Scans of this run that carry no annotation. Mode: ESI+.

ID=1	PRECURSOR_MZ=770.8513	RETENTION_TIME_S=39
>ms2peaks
- (430.914, 0.08)
- (362.926, 0.16)
- (294.939, 0.03)
- (226.952, 1.00)
- (158.964, 0.52)
- (90.977, 0.38)
$$$$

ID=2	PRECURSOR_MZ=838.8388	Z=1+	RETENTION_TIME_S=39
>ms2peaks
- (430.914, 0.20)
- (362.926, 0.28)
- (294.939, 0.05)
- (226.952, 1.00)
- (158.964, 0.42)
- (90.977, 0.26)
$$$$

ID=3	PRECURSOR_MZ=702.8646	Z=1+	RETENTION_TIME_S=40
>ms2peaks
- (430.914, 0.05)
- (362.926, 0.21)
- (294.939, 0.05)
- (226.952, 1.00)
- (158.964, 0.52)
- (90.977, 0.37)
$$$$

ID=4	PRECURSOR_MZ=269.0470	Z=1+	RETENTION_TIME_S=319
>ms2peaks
- (269.047, 0.40)
- (223.989, 1.00)
- (143.073, 0.21)
$$$$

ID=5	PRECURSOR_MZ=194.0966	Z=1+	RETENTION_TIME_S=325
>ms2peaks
- (194.097, 1.00)
- (135.044, 0.11)
- (120.081, 0.02)
- (107.049, 0.01)
$$$$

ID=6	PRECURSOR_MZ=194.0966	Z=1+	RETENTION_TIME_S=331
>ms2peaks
- (194.096, 1.00)
- (179.130, 0.03)
- (135.044, 0.19)
- (107.049, 0.02)
- (101.097, 0.01)
$$$$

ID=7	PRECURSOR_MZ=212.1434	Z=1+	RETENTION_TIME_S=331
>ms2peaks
- (212.143, 1.00)
- (171.005, 0.01)
- (170.154, 0.24)
- (152.143, 0.10)
- (147.989, 0.03)
- (129.979, 0.01)
- (124.974, 0.01)
- (120.081, 0.01)
- (106.963, 0.02)
- (88.953, 0.05)
$$$$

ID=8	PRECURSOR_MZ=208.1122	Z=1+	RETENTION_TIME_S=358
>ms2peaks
- (208.112, 0.75)
- (167.013, 0.11)
- (162.007, 0.07)
- (143.997, 0.49)
- (125.986, 0.17)
- (120.981, 0.16)
- (102.971, 0.25)
- (84.960, 1.00)
$$$$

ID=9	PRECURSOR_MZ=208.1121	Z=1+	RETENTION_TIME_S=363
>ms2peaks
- (208.112, 0.50)
- (167.013, 0.12)
- (162.007, 0.06)
- (143.997, 0.50)
- (125.986, 0.18)
- (120.981, 0.16)
- (102.971, 0.26)
- (84.960, 1.00)
$$$$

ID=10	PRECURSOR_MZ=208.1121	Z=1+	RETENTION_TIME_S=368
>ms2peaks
- (208.112, 1.00)
- (167.013, 0.04)
- (162.007, 0.02)
- (143.997, 0.18)
- (125.986, 0.06)
- (120.981, 0.06)
- (102.971, 0.09)
- (84.960, 0.36)
$$$$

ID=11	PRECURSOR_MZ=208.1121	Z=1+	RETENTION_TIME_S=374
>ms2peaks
- (208.112, 0.79)
- (167.013, 0.10)
- (162.007, 0.05)
- (143.997, 0.44)
- (125.986, 0.16)
- (120.981, 0.14)
- (102.971, 0.23)
- (84.960, 1.00)
$$$$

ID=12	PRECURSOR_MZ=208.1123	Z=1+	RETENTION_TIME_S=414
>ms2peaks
- (208.112, 0.36)
- (167.013, 0.11)
- (162.007, 0.05)
- (143.997, 0.46)
- (134.060, 0.11)
- (125.987, 0.16)
- (120.981, 0.15)
- (102.971, 0.25)
- (84.960, 1.00)
$$$$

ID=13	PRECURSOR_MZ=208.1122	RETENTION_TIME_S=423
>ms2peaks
- (208.112, 0.54)
- (167.013, 0.11)
- (162.007, 0.05)
- (143.997, 0.49)
- (125.986, 0.18)
- (120.981, 0.16)
- (102.971, 0.25)
- (84.960, 1.00)
$$$$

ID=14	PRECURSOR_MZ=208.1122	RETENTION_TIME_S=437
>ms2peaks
- (208.112, 0.44)
- (167.013, 0.10)
- (162.007, 0.05)
- (143.997, 0.42)
- (125.986, 0.16)
- (120.981, 0.13)
- (120.081, 0.62)
- (102.971, 0.24)
- (84.960, 1.00)
$$$$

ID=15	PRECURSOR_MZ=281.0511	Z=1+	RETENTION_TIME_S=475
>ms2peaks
- (281.050, 0.75)
- (266.999, 0.77)
- (223.132, 0.37)
- (205.121, 0.37)
- (151.868, 0.37)
- (123.081, 0.55)
- (91.058, 0.64)
- (82.946, 1.00)
$$$$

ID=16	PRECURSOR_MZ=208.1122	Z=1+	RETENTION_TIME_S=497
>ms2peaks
- (208.112, 0.68)
- (167.013, 0.10)
- (162.007, 0.05)
- (143.997, 0.46)
- (125.986, 0.16)
- (120.981, 0.15)
- (102.971, 0.24)
- (84.960, 1.00)
$$$$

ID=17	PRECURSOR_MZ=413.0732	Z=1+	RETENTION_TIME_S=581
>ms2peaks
- (413.073, 1.00)
- (377.298, 0.03)
- (195.050, 0.02)
- (115.087, 0.02)
- (95.017, 0.02)
- (75.079, 0.01)
$$$$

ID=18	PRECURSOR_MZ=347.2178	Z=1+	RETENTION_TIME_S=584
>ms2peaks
- (347.220, 0.71)
- (330.180, 0.34)
- (315.159, 1.00)
- (288.126, 0.44)
- (287.165, 0.69)
- (273.148, 0.45)
- (269.154, 0.55)
- (266.148, 0.47)
- (255.138, 0.57)
- (255.102, 0.47)
- (241.122, 0.41)
- (237.128, 0.41)
- (213.091, 0.37)
- (209.133, 0.38)
- (199.112, 0.41)
- (171.118, 0.38)
- (157.102, 0.47)
- (147.081, 0.38)
- (135.081, 0.33)
- (133.101, 0.40)
- (123.081, 0.34)
- (119.086, 0.33)
- (109.065, 0.35)
- (107.086, 0.37)
- (99.045, 0.41)
- (95.086, 0.38)
- (95.050, 0.37)
- (91.055, 0.34)
$$$$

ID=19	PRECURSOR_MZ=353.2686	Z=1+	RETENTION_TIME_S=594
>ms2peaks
- (336.225, 0.48)
- (324.233, 0.85)
- (321.171, 0.44)
- (312.233, 0.77)
- (304.166, 0.58)
- (287.238, 0.62)
- (261.149, 0.46)
- (253.146, 0.68)
- (243.138, 0.46)
- (201.128, 0.47)
- (173.133, 0.67)
- (159.118, 0.56)
- (157.101, 0.44)
- (145.101, 0.64)
- (135.117, 0.55)
- (134.096, 0.44)
- (133.101, 0.72)
- (123.081, 0.55)
- (121.101, 0.73)
- (119.086, 1.00)
- (111.081, 0.47)
- (109.102, 0.92)
- (109.065, 0.44)
- (107.086, 0.96)
- (105.071, 0.52)
- (95.086, 0.86)
- (93.070, 0.66)
- (81.071, 0.80)
$$$$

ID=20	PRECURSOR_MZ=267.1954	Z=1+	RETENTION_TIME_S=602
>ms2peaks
- (249.186, 0.14)
- (239.200, 0.10)
- (235.169, 1.00)
- (235.135, 0.13)
- (207.175, 0.16)
- (207.138, 0.22)
- (193.123, 0.12)
- (189.164, 0.35)
- (161.132, 0.11)
- (147.117, 0.21)
- (137.096, 0.12)
- (135.117, 0.10)
- (133.101, 0.22)
- (129.055, 0.11)
- (123.117, 0.10)
- (123.081, 0.14)
- (121.102, 0.21)
- (119.086, 0.20)
- (111.081, 0.11)
- (109.102, 0.19)
- (107.086, 0.20)
- (105.070, 0.10)
- (101.060, 0.16)
- (97.065, 0.15)
- (95.086, 0.34)
- (93.070, 0.14)
- (83.086, 0.10)
- (81.071, 0.25)
$$$$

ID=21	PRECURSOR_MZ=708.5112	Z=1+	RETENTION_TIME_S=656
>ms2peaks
- (663.454, 0.34)
- (607.391, 0.50)
- (551.329, 0.50)
- (495.266, 1.00)
- (439.204, 0.54)
- (383.141, 0.31)
- (327.078, 0.12)
- (91.058, 0.06)
$$$$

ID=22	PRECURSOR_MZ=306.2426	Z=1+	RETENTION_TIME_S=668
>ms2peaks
- (288.233, 0.21)
- (260.245, 0.13)
- (248.201, 0.52)
- (220.206, 0.18)
- (180.138, 0.20)
- (152.143, 0.68)
- (147.117, 0.15)
- (145.101, 0.27)
- (136.112, 0.12)
- (135.117, 0.21)
- (133.101, 0.13)
- (131.086, 0.10)
- (126.091, 0.22)
- (121.101, 0.16)
- (119.086, 0.26)
- (110.097, 0.09)
- (109.102, 0.13)
- (108.081, 0.13)
- (107.086, 0.30)
- (107.071, 0.12)
- (105.070, 0.16)
- (96.081, 0.20)
- (95.086, 0.23)
- (94.066, 0.17)
- (93.070, 0.25)
- (86.061, 0.10)
- (84.081, 1.00)
- (81.071, 0.22)
$$$$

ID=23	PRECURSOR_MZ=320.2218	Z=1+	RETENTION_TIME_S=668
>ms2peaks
- (320.221, 1.00)
- (302.211, 0.04)
- (194.118, 0.04)
- (166.123, 0.04)
- (159.117, 0.03)
- (149.132, 0.09)
- (148.112, 0.04)
- (147.117, 0.03)
- (145.101, 0.04)
- (138.091, 0.14)
- (134.097, 0.03)
- (133.101, 0.06)
- (131.086, 0.04)
- (124.076, 0.04)
- (123.117, 0.04)
- (121.101, 0.07)
- (119.086, 0.04)
- (109.102, 0.07)
- (108.081, 0.08)
- (107.086, 0.13)
- (105.070, 0.05)
- (95.086, 0.11)
- (94.066, 0.03)
- (93.070, 0.14)
- (91.055, 0.04)
- (89.024, 0.03)
- (81.071, 0.14)
- (79.055, 0.05)
$$$$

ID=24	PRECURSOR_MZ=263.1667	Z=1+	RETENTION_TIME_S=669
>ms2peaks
- (263.167, 1.00)
- (248.143, 0.94)
- (234.128, 0.21)
- (233.120, 0.03)
- (230.109, 0.15)
- (123.081, 0.05)
- (85.101, 0.03)
$$$$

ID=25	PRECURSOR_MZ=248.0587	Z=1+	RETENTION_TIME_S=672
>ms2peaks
- (233.095, 0.03)
- (227.022, 0.21)
- (225.043, 1.00)
- (108.081, 0.07)
$$$$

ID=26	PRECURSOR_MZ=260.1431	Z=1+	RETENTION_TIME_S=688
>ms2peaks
- (260.143, 1.00)
- (245.134, 0.07)
- (245.097, 0.04)
- (231.116, 0.02)
$$$$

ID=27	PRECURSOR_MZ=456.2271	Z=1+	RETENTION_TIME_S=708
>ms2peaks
- (214.950, 1.00)
- (196.940, 0.05)
- (168.945, 0.63)
- (138.934, 0.44)
- (105.001, 0.04)
$$$$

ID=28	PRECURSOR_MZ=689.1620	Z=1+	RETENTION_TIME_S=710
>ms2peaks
- (433.083, 0.07)
- (419.997, 0.07)
- (416.040, 0.12)
- (415.038, 0.12)
- (374.079, 0.20)
- (373.081, 0.18)
- (364.024, 0.08)
- (363.027, 0.09)
- (362.027, 0.14)
- (361.027, 0.13)
- (360.029, 0.08)
- (359.030, 0.09)
- (358.068, 0.11)
- (356.071, 0.96)
- (355.070, 0.91)
- (345.978, 0.11)
- (344.977, 0.07)
- (300.064, 0.25)
- (299.061, 0.31)
- (286.010, 0.19)
- (285.010, 0.38)
- (240.096, 0.13)
- (239.096, 0.12)
- (168.056, 0.10)
- (167.055, 0.24)
- (114.074, 0.15)
- (92.057, 0.09)
- (91.058, 1.00)
$$$$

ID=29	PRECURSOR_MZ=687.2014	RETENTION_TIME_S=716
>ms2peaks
- (432.086, 0.34)
- (431.088, 0.25)
- (430.089, 0.24)
- (429.086, 0.14)
- (362.028, 0.38)
- (361.027, 0.55)
- (360.029, 0.52)
- (359.027, 0.31)
- (357.069, 0.17)
- (356.070, 0.15)
- (301.059, 0.17)
- (300.062, 0.15)
- (299.061, 0.19)
- (288.008, 0.10)
- (287.008, 0.13)
- (285.009, 0.13)
- (241.093, 0.21)
- (240.097, 0.21)
- (239.094, 0.31)
- (227.040, 0.11)
- (226.045, 0.16)
- (225.043, 0.19)
- (221.085, 0.10)
- (167.056, 0.37)
- (114.074, 0.25)
- (93.055, 0.11)
- (92.057, 0.11)
- (91.058, 1.00)
$$$$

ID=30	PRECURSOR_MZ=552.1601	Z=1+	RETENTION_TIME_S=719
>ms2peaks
- (369.085, 0.77)
- (313.078, 0.26)
- (299.061, 0.90)
- (297.083, 0.14)
- (295.067, 1.00)
- (285.047, 0.10)
- (285.011, 0.12)
- (283.031, 0.38)
- (268.979, 0.09)
- (256.251, 0.06)
- (239.059, 0.19)
- (227.022, 0.22)
- (225.043, 0.42)
- (223.064, 0.59)
- (167.056, 0.13)
- (95.006, 0.05)
- (91.058, 0.20)
- (77.042, 0.08)
$$$$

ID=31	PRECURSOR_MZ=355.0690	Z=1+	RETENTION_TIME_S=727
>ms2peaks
- (355.070, 0.70)
- (343.679, 0.06)
- (303.020, 0.18)
- (285.009, 0.62)
- (268.979, 0.24)
- (114.074, 0.26)
- (93.037, 0.04)
- (91.058, 1.00)
$$$$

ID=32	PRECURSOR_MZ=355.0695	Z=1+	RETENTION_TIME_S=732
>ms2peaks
- (355.071, 0.53)
- (303.020, 0.25)
- (285.010, 0.61)
- (268.978, 0.20)
- (222.059, 0.05)
- (175.952, 0.05)
- (127.111, 0.04)
- (114.074, 0.23)
- (104.079, 0.04)
- (91.058, 1.00)
- (87.109, 0.04)
- (76.022, 0.04)
$$$$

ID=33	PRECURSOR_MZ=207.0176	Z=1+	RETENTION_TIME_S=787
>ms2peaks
- (207.018, 0.04)
- (190.098, 0.03)
- (184.002, 0.14)
- (165.991, 0.10)
- (165.113, 0.10)
- (156.991, 0.24)
- (133.975, 0.38)
- (124.087, 0.04)
- (116.972, 0.06)
- (115.964, 1.00)
$$$$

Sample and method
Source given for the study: environmental samples
Acquired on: Q Exactive
Sample: method: acidic mobile phase; setting: surface seawater, pier; material: seawater dissolved organic matter
Dataset: 2D-DOM I
Tags: DOM, Metabolomics, Non-targted Metabolomics
MassIVE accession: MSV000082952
